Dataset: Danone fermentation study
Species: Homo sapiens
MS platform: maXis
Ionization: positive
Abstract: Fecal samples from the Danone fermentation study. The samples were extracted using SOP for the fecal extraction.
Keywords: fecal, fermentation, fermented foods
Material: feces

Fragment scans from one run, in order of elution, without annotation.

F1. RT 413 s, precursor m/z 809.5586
tall	809.5612
short	147.1199; 269.1707; 337.1101; 497.3229; 543.4150; 654.3553; 795.5765; 805.6031; 807.5379

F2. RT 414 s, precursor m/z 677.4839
tall	677.4814
medium	365.1365
short	145.0987; 164.9322; 337.1037; 338.1078; 339.1394; 343.2173; 366.1471; 648.4745

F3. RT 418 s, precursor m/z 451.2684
tall	451.2700
medium	197.1334; 435.3621
short	163.0745; 177.1134; 221.1555; 233.1560; 435.2698; 448.3180; 449.2822

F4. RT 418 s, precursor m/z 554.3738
tall	554.3708
short	117.0893; 121.1002; 226.9564; 273.1853; 281.9331; 365.1397; 471.3225; 538.3757; 552.6320

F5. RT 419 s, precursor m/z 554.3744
tall	554.3740
short	186.1236; 215.1351; 337.1054; 493.2877; 495.3000; 551.3875; 551.8561; 552.2924; 552.5343

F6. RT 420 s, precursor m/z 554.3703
tall	554.3724
short	133.0914; 186.1262; 283.1665; 374.2773; 464.6780; 475.4377; 493.3188; 515.3098; 523.3207

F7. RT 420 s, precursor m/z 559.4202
tall	559.4206
medium	557.3977
short	287.1551; 311.1796; 337.6579; 447.8708; 515.3218; 525.0143; 555.8774; 556.3882

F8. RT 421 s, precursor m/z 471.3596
tall	471.3626
medium	337.1132; 453.3458
short	89.0615; 135.1152; 160.1172; 190.1288; 232.1357; 423.3318; 469.3392

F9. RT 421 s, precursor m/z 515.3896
tall	515.3926
medium	155.1087
short	164.9281; 201.0854; 265.0404; 297.2668; 304.8800; 449.3198; 477.3063; 482.3266

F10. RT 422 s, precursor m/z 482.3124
tall	482.3162
medium	480.3874
short	166.0943; 215.1612; 247.1275; 259.1098; 283.1776; 286.2138; 373.2039; 479.3942

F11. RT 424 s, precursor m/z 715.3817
tall	337.1059
medium	338.1103; 401.2639
short	142.8201; 337.0444; 339.1074; 396.9556; 402.2694; 647.4720

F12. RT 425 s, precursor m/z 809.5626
tall	809.5620
short	184.0744; 337.1136; 353.2674; 519.2699; 540.2194; 805.5692; 805.6192; 807.5042; 807.5825

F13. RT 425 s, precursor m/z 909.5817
tall	909.5780
medium	863.5766
short	252.9417; 337.1024; 355.2143; 747.4870; 843.7569; 864.5711; 905.6355; 906.4866

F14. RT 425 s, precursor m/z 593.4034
tall	590.4294; 591.4219; 593.4035
short	262.1944; 537.3088; 545.8881; 573.4134; 589.4344; 590.3655; 591.3453

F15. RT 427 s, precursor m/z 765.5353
tall	765.5345
medium	449.3009
short	127.0299; 353.3186; 365.1305; 437.1861; 450.3248; 730.5151; 761.5624; 762.5767

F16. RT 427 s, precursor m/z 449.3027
tall	449.3044
medium	109.0971
short	229.1562; 234.1169; 243.1511; 374.2086; 383.2992; 387.3280; 413.3583; 447.2939

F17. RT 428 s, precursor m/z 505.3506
tall	502.3739; 505.3467
medium	503.3659
short	101.0608; 125.1313; 139.0715; 175.1319; 204.9206; 255.1751; 365.1430

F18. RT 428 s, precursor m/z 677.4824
tall	677.4824
medium	365.1376
short	134.0894; 262.9981; 336.9360; 337.1060; 338.1042; 366.1362; 674.5342; 675.5081

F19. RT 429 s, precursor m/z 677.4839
tall	677.4789
medium	337.1082; 365.1337
short	149.0345; 166.0953; 184.0808; 291.9644; 366.1294; 366.1579; 531.1536

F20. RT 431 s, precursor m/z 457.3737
tall	421.3458; 439.3579; 440.3584; 455.3524
medium	173.1323; 187.1477; 193.1591; 403.3345; 422.3617; 437.3452

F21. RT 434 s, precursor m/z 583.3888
tall	583.3936
short	99.0792; 157.1031; 208.9530; 255.2287; 339.1142; 551.2595; 567.4615; 575.8862; 581.3538

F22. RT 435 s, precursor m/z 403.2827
tall	403.2859
medium	140.0745; 164.9303
short	167.9978; 170.9948; 195.1076; 231.1229; 244.1620; 257.2018; 357.2269

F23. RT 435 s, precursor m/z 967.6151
tall	967.6248
medium	921.6166; 963.6699
short	87.0459; 186.9195; 218.9198; 322.8851; 858.1202; 886.2779; 965.6769

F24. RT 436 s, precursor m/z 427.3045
tall	425.2867; 427.3057
short	137.0957; 137.1361; 158.9668; 309.2399; 311.2968; 361.3031; 409.3296; 425.2237

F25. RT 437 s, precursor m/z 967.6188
tall	967.6230
medium	403.2804; 963.6252; 965.6625
short	404.2805; 540.9039; 805.5286; 921.5917; 922.6269; 963.6746

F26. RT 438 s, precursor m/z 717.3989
tall	337.1059
medium	338.1051; 403.2860
short	403.2382; 404.2839

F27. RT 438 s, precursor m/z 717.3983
tall	337.1038; 338.1123
medium	403.2810
short	136.1135; 140.0667; 337.0393; 356.1112; 403.8235; 479.8404; 715.4536

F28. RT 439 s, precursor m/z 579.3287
tall	180.9906; 216.9880; 234.9994; 237.0608; 262.9936; 505.2497; 579.3242
medium	207.0066; 264.0005; 449.1932

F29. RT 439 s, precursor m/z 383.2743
tall	383.2756
medium	321.2844
short	87.0428; 137.1346; 178.1304; 183.1190; 199.1491; 270.3219; 280.1896; 381.1290

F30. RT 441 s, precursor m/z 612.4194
tall	612.4148
medium	175.1353; 429.3716; 609.4041
short	139.1094; 338.1224; 383.3842; 393.3464; 582.4142; 609.3311
